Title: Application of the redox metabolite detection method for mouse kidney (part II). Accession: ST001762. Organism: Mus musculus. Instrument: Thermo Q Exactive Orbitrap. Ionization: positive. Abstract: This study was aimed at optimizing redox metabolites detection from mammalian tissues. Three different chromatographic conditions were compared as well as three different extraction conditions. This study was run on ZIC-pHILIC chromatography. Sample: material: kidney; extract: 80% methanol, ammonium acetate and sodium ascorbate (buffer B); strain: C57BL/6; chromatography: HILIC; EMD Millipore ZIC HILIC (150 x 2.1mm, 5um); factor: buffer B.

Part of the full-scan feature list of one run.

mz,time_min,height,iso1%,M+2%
281.116,10.25,2.0e5,-,-
385.146,10.25,1.7e5,-,-
320.034,10.25,1.6e5,-,-
214.969,10.25,1.0e5,-,-
333.166,10.25,7.4e4,-,-
438.172,10.25,7.2e4,-,-
361.073,10.25,7.0e4,-,-
100.076,10.25,6.9e4,-,-
120.056,10.25,6.7e4,-,-
450.158,10.29,4.8e5,-,-
664.172,10.29,4.1e5,25,-
527.159,10.29,3.4e5,-,-
300.166,10.29,2.9e5,-,-
318.129,10.29,2.7e5,-,-
371.229,10.29,2.6e5,-,-
267.134,10.29,2.5e5,-,-
358.208,10.29,2.4e5,-,-
375.224,10.29,2.2e5,-,-
271.129,10.29,1.9e5,-,-
276.155,10.29,1.7e5,-,-
277.046,10.29,1.7e5,-,-
304.100,10.29,1.3e5,-,-
303.112,10.29,1.3e5,-,-
367.121,10.29,1.3e5,-,-
309.180,10.29,1.0e5,-,-
227.223,10.29,1.0e5,-,-
368.425,10.29,9.2e4,-,-
320.145,10.29,8.3e4,-,-
276.166,10.29,8.3e4,-,-
149.117,10.29,7.2e4,-,-
304.150,10.29,6.6e4,-,-
231.097,10.32,7.1e5,-,-
303.166,10.32,6.9e5,-,-
146.165,10.32,6.6e5,-,-
451.240,10.32,5.4e5,-,-
365.105,10.32,5.2e5,11,-
439.142,10.32,1.9e5,-,-
213.048,10.32,1.8e5,-,-
234.077,10.32,1.8e5,-,-
332.156,10.32,1.8e5,-,-
